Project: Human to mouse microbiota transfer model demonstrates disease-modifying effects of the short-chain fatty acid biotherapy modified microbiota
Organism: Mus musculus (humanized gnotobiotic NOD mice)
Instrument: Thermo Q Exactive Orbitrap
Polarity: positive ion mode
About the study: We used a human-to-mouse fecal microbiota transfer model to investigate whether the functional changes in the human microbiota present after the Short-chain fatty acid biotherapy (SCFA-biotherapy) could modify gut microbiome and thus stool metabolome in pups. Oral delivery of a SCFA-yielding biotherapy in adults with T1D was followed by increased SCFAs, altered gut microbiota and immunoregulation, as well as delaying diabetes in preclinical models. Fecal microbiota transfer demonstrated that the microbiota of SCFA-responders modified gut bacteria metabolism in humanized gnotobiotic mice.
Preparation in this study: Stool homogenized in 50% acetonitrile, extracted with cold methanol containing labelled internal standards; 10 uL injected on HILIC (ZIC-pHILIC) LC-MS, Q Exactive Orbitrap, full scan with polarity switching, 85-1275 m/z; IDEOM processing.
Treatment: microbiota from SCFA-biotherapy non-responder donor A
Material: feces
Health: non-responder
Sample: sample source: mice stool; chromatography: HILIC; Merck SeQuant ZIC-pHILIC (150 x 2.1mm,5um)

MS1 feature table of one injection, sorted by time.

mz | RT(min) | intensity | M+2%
128.0495 | 8.06 | 2.4e6 | -
306.1557 | 8.06 | 2.3e6 | -
140.0709 | 8.06 | 1.6e6 | -
246.0874 | 8.06 | 1.4e6 | -
169.0764 | 8.06 | 1.3e6 | -
331.1985 | 8.06 | 1.3e6 | -
301.1764 | 8.06 | 1.1e6 | -
316.1537 | 8.06 | 1.0e6 | -
216.0873 | 8.08 | 3.9e6 | -
358.1491 | 8.08 | 1.9e6 | -
240.1438 | 8.08 | 1.4e6 | -
435.1773 | 8.08 | 1.4e6 | -
367.1867 | 8.08 | 1.0e6 | -
228.1235 | 8.09 | 4.8e6 | -
244.1382 | 8.09 | 3.4e6 | -
318.1552 | 8.09 | 2.9e6 | -
285.0952 | 8.09 | 1.4e6 | -
269.1491 | 8.11 | 4.1e6 | -
414.1394 | 8.11 | 2.8e6 | -
233.1025 | 8.11 | 2.0e6 | -
349.1402 | 8.11 | 1.9e6 | -
639.3237 | 8.11 | 1.1e6 | -
377.1710 | 8.12 | 4.2e6 | -
228.1348 | 8.12 | 2.8e6 | -
168.0660 | 8.12 | 2.5e6 | -
164.1074 | 8.12 | 2.0e6 | -
298.1651 | 8.12 | 1.4e6 | -
263.1391 | 8.12 | 1.3e6 | -
168.1024 | 8.12 | 1.0e6 | -
377.1454 | 8.14 | 1.9e6 | -
150.0917 | 8.15 | 4.0e6 | -
364.1599 | 8.15 | 1.3e6 | -
260.0784 | 8.15 | 1.1e6 | -
350.1426 | 8.15 | 1.0e6 | -
396.2243 | 8.17 | 1.3e6 | -
441.1879 | 8.17 | 1.1e6 | -
299.1607 | 8.18 | 1.0e6 | -
465.1886 | 8.18 | 1.0e6 | -
449.1930 | 8.18 | 1.0e6 | -
260.1611 | 8.20 | 5.1e6 | -
228.0983 | 8.20 | 5.0e6 | -
221.0952 | 8.20 | 2.5e6 | -
617.4068 | 8.20 | 1.6e6 | -
239.0919 | 8.20 | 1.2e6 | -
187.0720 | 8.20 | 1.1e6 | -
305.1249 | 8.20 | 1.0e6 | -
313.1189 | 8.21 | 4.2e6 | -
414.1758 | 8.21 | 1.0e6 | -
298.1469 | 8.23 | 1.7e6 | -
257.1016 | 8.23 | 1.6e6 | -
202.0870 | 8.23 | 1.2e6 | -
185.0927 | 8.24 | 4.2e6 | -
259.0757 | 8.24 | 1.6e6 | -
249.0964 | 8.24 | 1.6e6 | -
259.1657 | 8.24 | 1.2e6 | -
176.0559 | 8.24 | 1.1e6 | -
274.0922 | 8.24 | 1.0e6 | -
342.1188 | 8.26 | 2.0e6 | -
335.1726 | 8.26 | 1.2e6 | -
220.1376 | 8.26 | 1.1e6 | -
224.1398 | 8.27 | 4.3e6 | -
407.2659 | 8.27 | 2.5e6 | -
159.0657 | 8.27 | 1.4e6 | -
201.0875 | 8.27 | 1.3e6 | -
317.1365 | 8.27 | 1.2e6 | -
131.0706 | 8.27 | 1.0e6 | -
133.0975 | 8.29 | 1.8e6 | -
253.6583 | 8.29 | 1.3e6 | -
264.1454 | 8.29 | 1.3e6 | -
287.0708 | 8.29 | 1.3e6 | -
246.1128 | 8.29 | 1.2e6 | -
300.1063 | 8.32 | 3.6e6 | -
294.1187 | 8.32 | 1.5e6 | -
271.1772 | 8.32 | 1.2e6 | -
322.1771 | 8.33 | 4.7e6 | -
226.0827 | 8.33 | 4.3e6 | -
284.1119 | 8.33 | 4.0e6 | -
278.1606 | 8.33 | 2.8e6 | -
254.1138 | 8.33 | 1.5e6 | -
373.2336 | 8.33 | 1.4e6 | -
374.2845 | 8.33 | 1.2e6 | -
240.1347 | 8.33 | 1.1e6 | -
151.0394 | 8.33 | 1.0e6 | -
282.1332 | 8.35 | 4.2e6 | -
222.0987 | 8.35 | 2.2e6 | -
298.1416 | 8.35 | 1.8e6 | -
352.1991 | 8.36 | 2.6e6 | -
343.1589 | 8.36 | 2.0e6 | -
365.1355 | 8.36 | 1.2e6 | -
291.1073 | 8.36 | 1.0e6 | -
402.1754 | 8.36 | 1.0e6 | -
308.1355 | 8.38 | 2.7e6 | -
217.0708 | 8.38 | 2.1e6 | -
439.1726 | 8.38 | 1.1e6 | -
374.2300 | 8.38 | 1.1e6 | -
319.2022 | 8.38 | 1.0e6 | -
289.1396 | 8.39 | 2.8e6 | -
218.0929 | 8.39 | 2.7e6 | -
200.1034 | 8.39 | 2.2e6 | -
282.1197 | 8.39 | 2.1e6 | -
